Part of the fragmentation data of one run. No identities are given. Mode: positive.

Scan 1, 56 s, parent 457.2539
(59.0619) 13
(69.0338) 1
(119.0874) 8
(133.1004) 5
(135.0757) 3
(135.0841) 1
(147.0668) 2
(161.1329) 20
(175.1125) 2
(337.2064) 18
(397.0020) 3
(397.1179) 3
(397.1539) 4
(397.1862) 1
(457.2500) 100

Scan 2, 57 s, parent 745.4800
(119.0832) 11
(120.0908) 4
(133.0661) 2
(135.0719) 3
(136.0826) 2
(140.1372) 10
(163.0790) 2
(235.1360) 3
(251.1279) 3
(281.1383) 10
(289.2272) 100
(313.1380) 15
(313.1501) 6
(314.1423) 9
(365.1492) 7
(397.2158) 5
(415.2094) 78
(416.2135) 73
(432.2353) 19
(432.2561) 3
(433.2399) 28
(433.2614) 2
(435.1554) 2
(728.4200) 5
(745.4746) 19

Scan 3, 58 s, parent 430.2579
(69.0357) 4
(88.1128) 62
(119.0878) 10
(133.0643) 46
(251.1251) 61
(263.1255) 11
(279.1206) 11
(413.2051) 24
(430.2629) 100

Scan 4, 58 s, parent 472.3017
(88.1146) 7
(119.0806) 15
(119.0952) 3
(133.0677) 3
(303.1534) 9
(455.1478) 22
(472.3011) 100

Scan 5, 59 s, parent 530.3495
(74.0979) 10
(88.1146) 10
(119.0835) 5
(530.3483) 100

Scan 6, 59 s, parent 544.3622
(88.1149) 18
(119.0944) 1
(129.1015) 1
(415.2000) 3
(438.1819) 1
(438.2025) 1
(453.1521) 2
(456.2892) 3
(470.1220) 2
(491.1297) 1
(527.1895) 13
(544.3605) 100

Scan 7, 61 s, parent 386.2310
(57.0727) 2
(74.0982) 41
(88.1151) 3
(119.0835) 5
(133.0649) 8
(145.1003) 8
(157.1016) 5
(159.0775) 16
(159.1149) 3
(171.1176) 2
(173.0927) 8
(173.1341) 14
(183.1165) 2
(187.1126) 3
(187.1499) 5
(201.1252) 10
(215.1422) 35
(219.1004) 6
(219.1405) 18
(235.1273) 3
(251.1143) 2
(251.1344) 2
(257.0531) 6
(313.1214) 100
(327.0826) 2
(341.0865) 2
(341.1045) 7
(369.1821) 56

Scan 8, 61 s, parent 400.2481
(83.0496) 2
(88.0791) 5
(88.1133) 100
(105.0689) 5
(119.0848) 6
(133.0645) 35
(157.0990) 3
(159.1159) 10
(169.0991) 9
(187.1105) 15
(233.1170) 39
(249.1078) 3
(300.1648) 4
(337.1789) 9
(383.1863) 12
(400.2494) 46

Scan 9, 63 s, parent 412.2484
(83.0884) 6
(100.1120) 66
(133.0673) 23
(245.1134) 17
(313.1403) 7
(412.2467) 100

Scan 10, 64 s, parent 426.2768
(88.1121) 21
(91.0568) 7
(105.0692) 16
(119.0894) 67
(133.0711) 35
(135.0801) 27
(159.1143) 19
(177.0878) 5
(199.1081) 16
(273.1066) 13
(275.1366) 41
(409.2047) 23
(409.2171) 100
(426.2788) 16

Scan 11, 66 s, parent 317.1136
(98.9771) 2
(196.9185) 11
(256.9663) 12
(282.2509) 37
(300.2736) 10
(317.1131) 100

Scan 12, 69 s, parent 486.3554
(69.0485) 1
(88.0761) 1
(88.1139) 32
(100.1101) 3
(119.0859) 10
(133.0601) 4
(135.0785) 2
(173.1240) 3
(279.1289) 2
(335.1411) 1
(335.1750) 2
(337.1957) 1
(372.9894) 1
(381.9933) 2
(382.0471) 1
(387.1789) 3
(399.2430) 6
(420.1872) 2
(437.2987) 2
(441.2218) 22
(441.2567) 1
(451.3331) 2
(468.3096) 5
(469.2278) 2
(469.2576) 5
(486.3533) 100

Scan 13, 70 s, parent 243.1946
(55.0588) 25
(97.9934) 66
(211.1704) 97
(226.1320) 100

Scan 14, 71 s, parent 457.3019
(59.0645) 51
(60.0674) 11
(88.1198) 3
(119.0897) 26
(133.1005) 27
(147.1105) 13
(156.1333) 13
(159.1132) 4
(161.1369) 100
(332.9870) 19
(396.9500) 7
(439.2885) 37
(440.3394) 22

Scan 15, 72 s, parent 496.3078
(55.0619) 2
(100.1117) 32
(283.1760) 12
(397.2061) 39
(436.1763) 2
(437.1850) 5
(438.1933) 4
(455.1305) 7
(455.1509) 11
(479.1911) 13
(479.2048) 25
(496.3028) 100

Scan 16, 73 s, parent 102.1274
(58.0688) 8
(60.0480) 84
(60.0833) 14
(72.0826) 2
(74.1001) 6
(102.1292) 100

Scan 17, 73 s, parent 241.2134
(54.9870) 7
(56.9711) 2
(59.0620) 2
(77.0438) 5
(98.9767) 100
(102.9760) 3
(135.1180) 8
(139.0758) 3
(140.0021) 51
(154.0886) 5
(157.1371) 7
(158.9995) 14
(159.0299) 34
(180.9698) 5
(180.9823) 35
(191.1830) 6
(200.0262) 5
(200.0647) 17

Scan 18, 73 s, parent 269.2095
(59.0680) 5
(67.0588) 5
(88.1079) 6
(95.0848) 11
(121.0958) 5
(213.1308) 10
(251.1940) 17
(269.2055) 100

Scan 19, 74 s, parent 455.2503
(59.0627) 21
(59.0776) 5
(119.0854) 15
(455.2522) 100

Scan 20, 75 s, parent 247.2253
(88.1122) 68
(123.0802) 81
(147.0763) 29
(187.0334) 33
(187.1521) 66
(189.0695) 100
(212.1294) 71

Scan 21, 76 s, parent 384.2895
(88.1143) 100
(109.0578) 2
(133.0617) 31
(134.0708) 3
(150.0663) 3
(205.1219) 10
(233.1128) 15
(249.1118) 11
(250.1203) 11
(297.2271) 4
(339.2149) 17
(349.2708) 13

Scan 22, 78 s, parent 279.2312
(57.0735) 4
(98.9759) 78
(121.0283) 5
(128.0609) 4
(149.0230) 100
(158.0105) 4
(158.9962) 38
(159.0320) 47
(173.0462) 3
(177.0075) 3
(196.0608) 2
(201.0462) 45
(205.0852) 14
(219.0206) 9
(219.0544) 14
(219.0896) 13
(249.1749) 5
(261.1624) 3
(279.2273) 2

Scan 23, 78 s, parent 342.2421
(88.1110) 15
(119.0841) 13
(125.1027) 9
(139.0730) 5
(149.0597) 5
(261.2545) 6
(301.0947) 28
(301.1363) 14
(307.2619) 52
(325.2742) 62
(342.2428) 100

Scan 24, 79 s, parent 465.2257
(133.0764) 4
(336.0484) 1
(392.1126) 9
(405.1654) 66
(448.1793) 21
(465.2232) 100

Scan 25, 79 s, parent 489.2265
(59.0603) 20
(59.0662) 5
(133.0612) 30
(472.2706) 100

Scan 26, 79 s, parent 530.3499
(88.1140) 11
(100.1120) 3
(103.0382) 4
(157.0514) 4
(159.1219) 2
(189.1672) 3
(199.1440) 2
(330.2752) 7
(335.1848) 3
(389.2407) 3
(389.2681) 100
(470.0641) 5
(485.3085) 10
(530.3445) 18

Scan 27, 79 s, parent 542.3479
(88.1097) 29
(89.0654) 4
(100.1157) 18
(119.0864) 24
(133.0887) 30
(143.1500) 21
(249.1096) 48
(337.2629) 8
(371.2209) 25
(469.1359) 76
(525.1787) 75
(525.4033) 60
(542.3433) 100
(542.3538) 56

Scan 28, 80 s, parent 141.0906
(55.0208) 34
(55.0271) 8
(58.0726) 6
(81.0311) 7
(81.0495) 4
(84.0790) 21
(97.0637) 68
(99.0574) 24
(99.0995) 4
(100.1109) 12
(141.0905) 100

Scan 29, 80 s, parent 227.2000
(69.0685) 11
(81.0704) 24
(95.0909) 26
(97.1061) 13
(126.0954) 15
(144.1597) 63
(153.0871) 33
(191.1765) 100
(209.1866) 95

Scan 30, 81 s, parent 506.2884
(105.0690) 25
(111.0433) 2
(119.0514) 8
(129.0509) 2
(247.1066) 5
(249.1087) 27
(265.1049) 2
(365.2649) 81
(369.1625) 15
(479.8148) 6
(489.1704) 5
(489.1950) 3
(489.2238) 100

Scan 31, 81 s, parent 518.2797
(88.1144) 32
(119.0843) 3
(518.2823) 100

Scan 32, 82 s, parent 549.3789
(133.0891) 4
(151.0976) 11
(184.0692) 16
(185.0796) 12
(199.0985) 9
(227.2062) 3
(265.2485) 4
(309.2763) 69
(341.1243) 41
(385.1155) 30
(445.1796) 14
(505.0789) 10
(523.3429) 48
(523.3610) 23
(531.8571) 48
(531.8755) 53
(549.3767) 100

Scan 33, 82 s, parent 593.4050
(119.0844) 16
(120.0900) 10
(133.0660) 6
(133.0842) 8
(134.0683) 6
(177.1110) 10
(279.1289) 7
(280.1249) 20
(309.2761) 29
(337.2891) 2
(375.1979) 9
(413.2017) 28
(414.1970) 6
(414.2198) 6
(431.1652) 6
(435.2529) 8
(548.2416) 5
(548.2621) 29
(548.2906) 8
(567.3743) 26
(567.3981) 9
(575.8754) 57
(575.9037) 5
(584.8951) 7
(593.4079) 100

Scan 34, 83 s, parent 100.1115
(53.0415) 5
(55.0571) 83
(55.0702) 12
(59.0625) 4
(59.0695) 4
(83.0875) 92
(100.1152) 100

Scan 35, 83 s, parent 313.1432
(59.0620) 3
(65.0399) 5
(91.0554) 75
(149.0225) 100
(205.0880) 8
(313.1403) 26

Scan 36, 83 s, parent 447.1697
(223.0513) 6
(267.1595) 44
(327.1835) 29
(327.2301) 7
(391.1143) 7
(447.1692) 100

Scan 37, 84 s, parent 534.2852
(105.0706) 10
(249.1104) 14
(369.1790) 4
(489.2233) 29
(493.0868) 19
(493.1129) 17
(534.2849) 100

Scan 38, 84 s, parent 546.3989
(89.0610) 1
(100.1148) 1
(121.0662) 5
(133.0831) 4
(165.0887) 5
(177.1157) 1
(184.0727) 14
(209.1305) 3
(247.2083) 4
(291.2342) 3
(315.1700) 1
(335.2605) 3
(403.2332) 8
(425.1476) 2
(426.1499) 14
(529.3688) 24
(529.3894) 15
(529.4262) 3
(546.3972) 100

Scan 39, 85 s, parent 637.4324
(59.0637) 16
(89.0586) 3
(133.0833) 9
(177.1101) 4
(283.2579) 4
(283.2707) 1
(309.2779) 38
(349.1729) 3
(364.1414) 3
(365.1359) 1
(437.1998) 4
(517.3555) 16
(517.3759) 4
(552.3365) 4
(574.2462) 4
(575.1683) 3
(577.1516) 7
(577.2570) 1
(593.3615) 3
(611.3973) 36
(619.9077) 42
(628.9094) 14
(628.9421) 2
(637.4285) 100

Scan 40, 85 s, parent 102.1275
(58.0676) 7
(60.0480) 82
(60.0851) 14
(74.0983) 6
(102.1295) 100

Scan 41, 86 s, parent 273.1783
(59.0618) 7
(164.0704) 2
(196.1334) 7
(226.0750) 10
(255.0790) 4
(256.2385) 10
(271.0766) 15
(273.1790) 100

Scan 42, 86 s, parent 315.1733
(91.0556) 18
(115.0528) 14
(115.0612) 3
(117.0704) 100
(119.0873) 2
(149.0608) 3
(155.1450) 3
(178.0714) 3
(195.1157) 6
(207.0357) 4
(273.1802) 4
(280.2352) 4
(280.2422) 6
(315.1756) 58

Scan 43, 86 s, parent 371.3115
(59.0617) 34
(59.0717) 13
(119.0819) 5
(129.0477) 2
(131.0798) 10
(141.0685) 10
(142.0730) 20
(142.0809) 7
(143.0791) 34
(157.0999) 100
(158.1040) 70
(159.0217) 13
(159.0269) 3
(203.1036) 9
(204.1051) 19
(204.1559) 16
(215.0831) 14
(228.1339) 7
(238.1516) 14
(307.2603) 4
(311.0025) 12
(311.1954) 8
(336.2601) 16
(354.2128) 19

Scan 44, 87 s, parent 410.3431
(57.0744) 6
(89.0609) 21
(133.0839) 5
(133.0985) 5
(198.1111) 11
(239.1573) 47
(350.0286) 8
(350.1611) 38
(350.1812) 49
(392.2716) 8
(393.0939) 24
(393.2520) 60
(393.2744) 16
(393.2954) 24
(393.3203) 100
(410.3467) 65

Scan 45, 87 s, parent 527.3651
(89.0575) 9
(133.0820) 10
(159.0714) 8
(219.1627) 14
(309.2849) 32
(404.2689) 13
(423.1458) 26
(439.1197) 13
(465.1060) 34
(467.1629) 57
(469.1487) 11
(501.3306) 61
(501.3442) 80
(509.8362) 33
(509.8603) 100
(518.8437) 29

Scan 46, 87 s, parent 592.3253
(119.0837) 16
(129.0503) 2
(133.0641) 4
(135.0744) 1
(251.1344) 1
(251.1517) 1
(279.1259) 10
(413.1961) 15
(465.1928) 1
(532.2159) 1
(547.2723) 35
(547.3240) 1
(548.1184) 2
(580.6987) 2
(592.3252) 100

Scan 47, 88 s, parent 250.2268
(83.9775) 3
(101.0578) 1
(123.0778) 5
(124.0879) 33
(164.1173) 2
(166.1320) 50
(167.1471) 2
(208.1815) 50
(233.1613) 6
(250.2231) 100

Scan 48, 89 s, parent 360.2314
(88.1158) 6
(105.0325) 19
(145.0626) 5
(163.0740) 100
(214.9498) 5
(343.1013) 10
(343.1530) 33
(343.1889) 6
(360.2305) 63

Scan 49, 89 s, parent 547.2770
(59.0625) 16
(59.0714) 3
(59.0770) 2
(101.1046) 4
(119.0881) 24
(133.0625) 9
(166.0941) 2
(427.1238) 14
(484.9678) 12
(547.2757) 100

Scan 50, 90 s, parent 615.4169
(59.0716) 2
(89.0615) 3
(133.0861) 10
(245.1222) 3
(283.2672) 17
(309.2803) 49
(493.1823) 7
(555.2606) 8
(589.3661) 3
(589.3936) 13
(597.2526) 8
(597.8995) 64
(606.9034) 23
(606.9287) 8
(615.4171) 100

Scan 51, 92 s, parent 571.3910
(133.0856) 11
(309.2856) 48
(545.3539) 32
(545.3776) 21
(553.8753) 100
(562.8711) 14
(571.3951) 60

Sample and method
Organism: Homo sapiens
Method: positive ion mode
Material: white adipose tissue
Treatment: vehicle control (untreated)
Title: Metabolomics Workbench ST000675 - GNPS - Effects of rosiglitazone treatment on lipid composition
